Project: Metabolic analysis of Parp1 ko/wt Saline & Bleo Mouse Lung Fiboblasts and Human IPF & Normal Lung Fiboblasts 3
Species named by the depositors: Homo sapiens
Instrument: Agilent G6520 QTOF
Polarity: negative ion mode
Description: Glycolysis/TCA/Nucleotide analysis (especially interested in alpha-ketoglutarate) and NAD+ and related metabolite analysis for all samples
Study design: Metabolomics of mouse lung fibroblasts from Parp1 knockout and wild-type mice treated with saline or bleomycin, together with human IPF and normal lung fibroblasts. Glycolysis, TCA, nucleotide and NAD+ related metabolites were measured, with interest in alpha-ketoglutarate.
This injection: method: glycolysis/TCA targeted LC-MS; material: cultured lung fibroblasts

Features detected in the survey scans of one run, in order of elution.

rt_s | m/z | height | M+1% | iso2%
960 | 647.462 | 2.5e3 | 39 | -
960 | 226.993 | 2.1e3 | - | -
960 | 409.234 | 1.7e3 | 25 | -
960 | 261.055 | 1.3e3 | - | -
960 | 487.288 | 8.1e2 | - | -
960 | 94.923 | 7.5e2 | - | -
960 | 672.465 | 7.4e2 | - | -
960 | 135.895 | 7.2e2 | - | -
961 | 249.036 | 2.4e3 | - | -
961 | 780.025 | 1.3e3 | - | -
961 | 984.002 | 1.2e3 | - | -
961 | 253.217 | 8.8e2 | - | -
961 | 699.492 | 7.7e2 | - | -
961 | 135.028 | 7.6e2 | - | -
963 | 285.101 | 1.4e3 | - | -
964 | 193.052 | 1.1e3 | - | -
964 | 475.924 | 7.9e2 | - | -
965 | 393.242 | 7.9e2 | - | -
966 | 261.061 | 9.0e2 | - | -
967 | 431.228 | 8.6e2 | - | -
967 | 380.008 | 8.1e2 | - | -
968 | 695.078 | 2.6e3 | - | -
968 | 160.006 | 1.7e3 | - | -
968 | 248.077 | 1.6e3 | - | -
968 | 350.037 | 1.5e3 | - | -
968 | 459.947 | 1.2e3 | - | -
968 | 1042.041 | 1.1e3 | - | -
968 | 198.086 | 8.0e2 | - | -
968 | 469.076 | 7.5e2 | - | -
968 | 713.052 | 7.4e2 | - | -
969 | 193.098 | 2.6e3 | 15 | -
969 | 260.088 | 1.9e3 | - | -
969 | 177.034 | 1.8e3 | - | -
969 | 350.040 | 1.3e3 | - | -
969 | 179.045 | 1.1e3 | - | -
969 | 181.061 | 9.8e2 | - | -
969 | 310.070 | 9.6e2 | - | -
969 | 135.033 | 8.6e2 | - | -
969 | 121.032 | 8.5e2 | - | -
970 | 674.099 | 2.0e3 | - | -
